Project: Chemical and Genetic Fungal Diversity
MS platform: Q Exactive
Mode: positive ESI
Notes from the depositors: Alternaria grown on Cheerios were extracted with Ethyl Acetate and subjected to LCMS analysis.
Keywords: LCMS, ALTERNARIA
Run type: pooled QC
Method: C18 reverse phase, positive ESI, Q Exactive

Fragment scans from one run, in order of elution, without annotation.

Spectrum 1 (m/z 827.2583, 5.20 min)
**STRONG** 448.128 / 392.065
**MEDIUM** 449.131 / 336.003 / 393.068
**WEAK** 425.192 / 324.195 / 345.016 / 282.184 / 208.096 / 190.086 / 414.227 / 374.055 / 352.190 / 164.070 / 161.132 / 396.216 / 162.054 / 334.995 / 350.054 / 391.058 / 278.981 / 296.200 / 419.089 / 489.154 / 105.070 / 337.006 / 295.164 / 280.049 / 267.170 / 378.206 / 390.070 / 363.027 / 426.195 / 121.064 / 180.102

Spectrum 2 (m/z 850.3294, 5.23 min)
**STRONG** 448.128 / 392.065
**MEDIUM** 436.208 / 340.166 / 336.003 / 449.131
**WEAK** 393.068 / 259.132 / 437.211 / 459.096 / 302.150 / 345.016 / 139.039 / 565.174 / 154.062 / 297.148 / 374.054 / 258.124 / 161.096 / 167.070 / 298.155 / 174.103 / 180.078 / 187.111 / 191.070 / 390.069 / 350.055 / 301.143 / 143.085 / 334.995 / 193.085 / 213.127 / 284.140 / 419.089 / 446.132 / 552.168

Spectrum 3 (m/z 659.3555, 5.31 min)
**STRONG** 207.098 / 177.088 / 283.151
**MEDIUM** 163.072 / 301.161 / 269.135
**WEAK** 253.140 / 239.124 / 208.102 / 377.213 / 284.153 / 237.108 / 178.092 / 597.320 / 223.130 / 329.192 / 315.177 / 475.226 / 280.263 / 134.096 / 225.109 / 75.044 / 313.161 / 162.091 / 359.203 / 193.120 / 287.140 / 209.114 / 445.214

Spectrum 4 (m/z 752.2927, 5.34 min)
**STRONG** 555.189
**MEDIUM** 556.192 / 554.182 / 392.065 / 448.128
**WEAK** 526.188 / 540.167 / 336.003 / 449.131 / 287.163 / 393.068 / 165.054

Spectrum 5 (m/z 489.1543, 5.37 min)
**STRONG** 392.065 / 448.128
**MEDIUM** 336.003 / 393.068 / 449.131
**WEAK** 345.016 / 374.055 / 350.055 / 278.982 / 334.995 / 391.057 / 419.089 / 180.101 / 293.992 / 337.006 / 280.049 / 489.156 / 363.026 / 346.020 / 427.117 / 322.060

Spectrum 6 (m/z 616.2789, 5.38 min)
**STRONG** 419.174 / 588.372
**MEDIUM** 301.188 / 414.271 / 310.173 / 475.288 / 420.178
**WEAK** 544.345 / 499.324 / 518.293 / 347.193 / 362.103 / 423.256

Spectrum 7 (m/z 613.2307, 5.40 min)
**STRONG** 391.070 / 613.231 / 307.013 / 416.127 / 335.008 / 398.116 / 473.185
**MEDIUM** 392.076 / 363.075 / 276.080 / 294.090 / 432.096 / 417.132 / 274.064 / 316.669
**WEAK** 352.111 / 409.081 / 308.016 / 455.174 / 370.122 / 474.189 / 334.073 / 380.112 / 399.120 / 595.222 / 272.048 / 277.087 / 302.059 / 275.070 / 396.098 / 364.079 / 204.151 / 393.084 / 292.075 / 290.059 / 362.067

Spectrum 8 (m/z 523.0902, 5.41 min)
**STRONG** 523.091 / 467.029
**MEDIUM** 362.007
**WEAK** 411.013 / 468.031 / 466.021 / 505.106 / 363.014 / 345.004 / 346.012 / 428.018 / 397.024 / 424.010 / 439.034 / 402.038 / 385.023 / 438.026 / 494.052 / 452.042 / 425.017 / 343.994 / 443.028 / 412.020 / 328.000 / 449.015 / 326.989 / 361.022 / 368.020 / 380.020 / 384.029 / 506.103 / 316.668

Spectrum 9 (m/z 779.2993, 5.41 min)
**STRONG** 448.128 / 392.065
**MEDIUM** 449.131 / 336.003 / 393.068
**WEAK** 345.016 / 374.055 / 391.058 / 489.154 / 417.134 / 350.055 / 334.995 / 419.088 / 278.981 / 277.087 / 363.026 / 390.069 / 447.135 / 337.006 / 582.198 / 309.078 / 314.175 / 446.131

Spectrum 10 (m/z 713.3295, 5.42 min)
**STRONG** 382.154 / 249.065
**MEDIUM** 332.185 / 383.157 / 134.096
**WEAK** 695.093 / 316.669 / 250.069 / 696.097 / 337.159 / 234.078 / 608.079 / 333.188 / 291.099 / 419.172 / 351.112 / 323.117 / 317.171 / 651.324 / 369.186 / 636.082 / 262.073 / 279.127 / 465.165

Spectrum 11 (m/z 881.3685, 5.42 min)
**STRONG** 622.231 / 392.065 / 448.128
**MEDIUM** 684.267 / 623.235 / 593.194 / 577.235 / 336.003 / 549.208 / 578.241 / 449.131 / 640.241
**WEAK** 393.068 / 535.187 / 666.257 / 607.209 / 314.187 / 685.271 / 521.226 / 604.220 / 654.221 / 288.289 / 563.219 / 326.055 / 345.016 / 374.055 / 510.181 / 565.214 / 548.208 / 576.228 / 589.238 / 419.173 / 550.207 / 594.194 / 536.190 / 621.229

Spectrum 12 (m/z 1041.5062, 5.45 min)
**STRONG** 448.128 / 392.065
**MEDIUM** 844.399 / 336.003
**WEAK** 449.131 / 393.068 / 1041.505 / 647.295 / 648.302 / 845.404 / 604.240 / 345.015 / 374.055 / 602.352 / 419.089 / 616.365 / 446.132 / 390.070 / 391.066 / 334.995 / 350.054 / 447.135 / 489.155 / 278.982

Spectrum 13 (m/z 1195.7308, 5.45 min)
**STRONG** 616.365 / 602.350
**MEDIUM** 617.368
**WEAK** 603.353 / 588.371 / 574.355 / 360.224 / 414.271 / 301.188

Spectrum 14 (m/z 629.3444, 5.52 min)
**STRONG** 207.098 / 177.088 / 283.151
**MEDIUM** 301.161
**WEAK** 269.135 / 253.140 / 284.154 / 208.102 / 178.092 / 315.177 / 316.669 / 302.163 / 225.109

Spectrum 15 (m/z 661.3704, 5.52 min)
**STRONG** 207.098 / 177.088 / 283.151
**MEDIUM** 301.161
**WEAK** 315.177 / 269.135 / 253.140 / 284.154 / 208.102 / 163.072 / 239.124 / 178.092 / 616.355 / 302.164 / 316.668 / 225.109

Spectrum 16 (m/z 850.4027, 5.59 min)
**STRONG** 448.128 / 392.065
**MEDIUM** 449.131
**WEAK** 336.003 / 393.068 / 345.016 / 419.174 / 374.055 / 446.132 / 334.995 / 350.055 / 419.090 / 390.068 / 447.135 / 458.162 / 388.082 / 391.065 / 489.155

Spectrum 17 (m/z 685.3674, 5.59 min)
**STRONG** 383.218 / 229.156
**MEDIUM** 384.221 / 325.140
**WEAK** 177.052 / 316.669 / 230.159 / 317.171 / 288.289 / 326.143 / 617.370

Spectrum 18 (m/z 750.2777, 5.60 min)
**STRONG** 448.128 / 392.065
**MEDIUM** 449.131 / 336.003 / 393.068
**WEAK** 345.015 / 419.174 / 374.055 / 489.155 / 316.669 / 391.059 / 334.995 / 350.055 / 419.090 / 278.982 / 317.172 / 447.136 / 337.006

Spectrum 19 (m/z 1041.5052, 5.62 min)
**STRONG** 448.128 / 392.065
**MEDIUM** 449.131 / 1041.505
**WEAK** 336.003 / 393.068 / 844.398 / 845.405 / 648.303 / 345.015 / 374.055 / 549.274 / 446.132 / 390.069 / 616.365 / 419.089 / 334.995 / 391.066 / 489.154 / 350.054 / 447.136

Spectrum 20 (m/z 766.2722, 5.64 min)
**STRONG** 448.128 / 392.065
**MEDIUM** 569.168 / 336.003 / 449.130 / 393.068
**WEAK** 525.179 / 345.015 / 374.055 / 570.172 / 524.172 / 496.178 / 350.055 / 391.064 / 334.995 / 419.089 / 510.156 / 497.184 / 325.140 / 376.047 / 278.981 / 526.183 / 390.068 / 363.026 / 349.060 / 405.083 / 337.006 / 489.154 / 280.050

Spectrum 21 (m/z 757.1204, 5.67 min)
**STRONG** 199.071 / 296.102
**MEDIUM** 314.113 / 441.226 / 316.284 / 413.160 / 298.118 / 232.099 / 60.045 / 233.106 / 277.106 / 181.060
**WEAK** 268.107 / 431.170 / 286.118 / 254.092 / 397.197 / 200.074 / 201.065 / 442.229 / 297.105 / 675.166 / 317.287 / 378.056 / 183.055 / 86.060 / 153.065 / 315.115 / 495.114 / 298.273 / 414.163 / 280.263 / 316.669 / 139.050 / 199.131 / 299.122

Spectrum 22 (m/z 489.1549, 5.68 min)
**STRONG** 392.065 / 448.127
**MEDIUM** 336.003 / 449.130 / 393.068
**WEAK** 345.015 / 374.055 / 350.054 / 334.995 / 278.981 / 337.006 / 419.088 / 293.992 / 180.101 / 280.049 / 391.058 / 363.026 / 346.020 / 322.060 / 359.031

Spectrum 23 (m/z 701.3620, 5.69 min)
**STRONG** 399.213 / 383.218
**MEDIUM** 177.052 / 245.151 / 229.156 / 400.216 / 316.284 / 341.135
**WEAK** 384.222 / 60.045 / 95.049 / 325.139 / 276.032 / 298.273 / 280.263 / 246.155 / 616.368 / 230.159 / 67.054 / 178.055 / 342.138 / 231.101 / 181.049 / 398.201 / 316.669

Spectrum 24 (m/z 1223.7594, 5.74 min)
**STRONG** 616.365 / 630.380
**MEDIUM** 617.368
**WEAK** 631.383 / 360.224 / 588.371 / 602.387

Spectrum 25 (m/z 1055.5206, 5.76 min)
**STRONG** 448.127 / 392.065
**MEDIUM** 449.130
**WEAK** 336.003 / 1055.521 / 393.068 / 345.015 / 374.055 / 662.318 / 858.415 / 859.420 / 446.132 / 390.070 / 419.089 / 350.054 / 334.995 / 447.135 / 391.066 / 278.981

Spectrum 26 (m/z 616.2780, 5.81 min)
**STRONG** 419.174
**MEDIUM** 420.178
**WEAK** 363.112 / 360.225 / 240.174 / 362.103

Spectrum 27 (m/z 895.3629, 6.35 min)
**STRONG** 296.065 / 459.177
**MEDIUM** 297.069
**WEAK** 460.180

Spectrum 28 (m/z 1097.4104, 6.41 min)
**STRONG** 661.222
**MEDIUM** 662.226 / 573.207 / 296.064
**WEAK** 513.187 / 485.192 / 459.177 / 601.202 / 545.213 / 541.182 / 633.228 / 574.211 / 471.095 / 489.113 / 429.092 / 495.175

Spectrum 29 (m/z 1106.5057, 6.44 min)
**STRONG** 450.260 / 468.270
**MEDIUM** 451.263
**WEAK** 218.078 / 469.274 / 661.223 / 234.073 / 432.249 / 257.187 / 252.083 / 255.171 / 166.083

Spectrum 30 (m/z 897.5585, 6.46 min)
**STRONG** 452.276
**MEDIUM** 296.065 / 450.260 / 453.279 / 468.271 / 297.068
**WEAK** 236.089 / 460.180 / 434.265 / 461.185 / 298.071 / 459.177 / 451.264 / 257.186 / 469.274 / 69.070 / 218.078 / 435.270 / 339.288

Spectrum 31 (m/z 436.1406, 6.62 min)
**STRONG** 335.085 / 336.089
**MEDIUM** 307.096
**WEAK** 373.101 / 336.134 / 306.046 / 436.141 / 251.070 / 111.080 / 308.100 / 83.049 / 334.092 / 391.111 / 55.055 / 393.127 / 321.107 / 347.121 / 374.104 / 337.138 / 337.091 / 345.105 / 252.075 / 55.019 / 269.080 / 309.070 / 307.132 / 291.059 / 363.117 / 333.091 / 307.052 / 263.027 / 265.082 / 392.114 / 95.085 / 280.072 / 279.065

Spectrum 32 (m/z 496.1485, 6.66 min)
**STRONG** 354.062 / 355.069 / 455.122
**MEDIUM** 411.094
**WEAK** 427.127 / 356.073 / 456.125 / 396.095 / 412.097 / 428.129 / 184.073

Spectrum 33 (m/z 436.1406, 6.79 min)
**STRONG** 335.085 / 336.088
**MEDIUM** 119.085 / 307.095
**WEAK** 373.101 / 336.133 / 436.141 / 306.046 / 251.070 / 111.080 / 308.098 / 120.089 / 55.054 / 334.092 / 391.111 / 393.127 / 83.049 / 347.121 / 321.106 / 374.104 / 337.138 / 337.091 / 345.105 / 69.070 / 55.018 / 269.080 / 307.131 / 252.075 / 309.069 / 95.085 / 363.117 / 333.091 / 291.059 / 307.051 / 237.085 / 392.113

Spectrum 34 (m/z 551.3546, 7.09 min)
**STRONG** 551.354
**MEDIUM** 184.073
**WEAK** 184.169 / 86.096 / 465.245 / 185.077 / 199.094 / 171.062 / 127.036 / 111.041 / 425.212 / 287.145 / 135.080 / 124.999 / 155.068 / 215.089 / 185.173

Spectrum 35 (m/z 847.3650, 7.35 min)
**STRONG** 392.065 / 448.128 / 476.123
**MEDIUM** 449.132 / 432.096 / 606.237 / 201.163 / 336.003 / 393.068
**WEAK** 650.262 / 175.148 / 345.016 / 477.126 / 443.088 / 487.114 / 229.195 / 374.055 / 409.133 / 350.055 / 145.101 / 406.080 / 395.051 / 351.062 / 433.099 / 607.240 / 453.157 / 376.034 / 651.267 / 105.070 / 394.043 / 184.073 / 419.089 / 403.055 / 588.227 / 489.154 / 439.080

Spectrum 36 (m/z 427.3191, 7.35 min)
**STRONG** 69.070 / 427.322 / 83.085 / 367.262
**MEDIUM** 81.070 / 349.252 / 95.085 / 57.070 / 409.310 / 107.085 / 109.101 / 105.070 / 125.132 / 121.101 / 119.085 / 214.107 / 93.070 / 147.080 / 285.184 / 133.101 / 165.091 / 147.116 / 135.117 / 71.049 / 145.101
**WEAK** 175.111 / 123.117 / 213.127 / 161.132 / 159.117 / 326.180 / 303.194 / 149.132 / 55.054 / 157.101 / 185.132

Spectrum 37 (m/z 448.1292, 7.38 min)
**STRONG** 392.065 / 448.129
**MEDIUM** 336.003 / 393.069 / 214.107 / 335.104 / 345.016
**WEAK** 375.119 / 325.273 / 289.098 / 412.284 / 183.041 / 374.055 / 430.295 / 350.053 / 278.982 / 161.130 / 155.008 / 95.083 / 164.070 / 215.110 / 336.107 / 103.059 / 170.117 / 334.995 / 293.992 / 337.099 / 317.093 / 429.294 / 177.052 / 145.096 / 105.068 / 121.099 / 261.101 / 146.058 / 162.133

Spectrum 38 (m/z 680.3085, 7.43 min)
**STRONG** 465.131 / 609.260 / 680.307 / 412.156
**MEDIUM** 637.292 / 438.143 / 610.263 / 364.071 / 421.141 / 440.188 / 448.126 / 466.133 / 483.205
**WEAK** 336.076 / 442.203 / 447.118 / 288.052 / 485.222 / 662.297 / 391.054 / 147.117 / 453.183 / 406.081 / 638.297 / 175.148 / 270.040 / 463.148 / 512.207 / 341.090 / 187.147 / 413.162 / 189.127 / 152.107 / 184.073 / 392.064 / 135.080

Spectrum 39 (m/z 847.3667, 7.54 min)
**STRONG** 448.128 / 392.065 / 476.123
**MEDIUM** 449.132 / 432.096 / 606.237 / 336.003 / 201.163 / 393.068
**WEAK** 650.262 / 175.148 / 374.055 / 345.016 / 487.114 / 477.126 / 443.087 / 453.157 / 350.055 / 229.195 / 409.132 / 184.073 / 607.241 / 145.101 / 406.082 / 351.062 / 489.156 / 433.096 / 395.051 / 588.228 / 105.070 / 376.033 / 635.241 / 651.268 / 377.041 / 394.043 / 419.090

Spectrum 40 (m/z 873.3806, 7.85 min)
**STRONG** 274.083 / 275.090 / 313.070
**MEDIUM** 341.064 / 244.218 / 356.087 / 202.062
**WEAK** 243.210 / 355.080 / 187.148 / 285.075 / 117.070 / 83.085 / 131.085 / 557.288 / 215.179 / 314.073 / 109.101 / 93.070 / 269.044 / 276.094 / 95.085 / 145.101 / 599.299 / 241.049 / 81.070 / 231.064 / 107.085 / 159.116 / 119.085 / 121.101 / 357.094 / 105.070 / 108.093 / 67.054 / 185.059
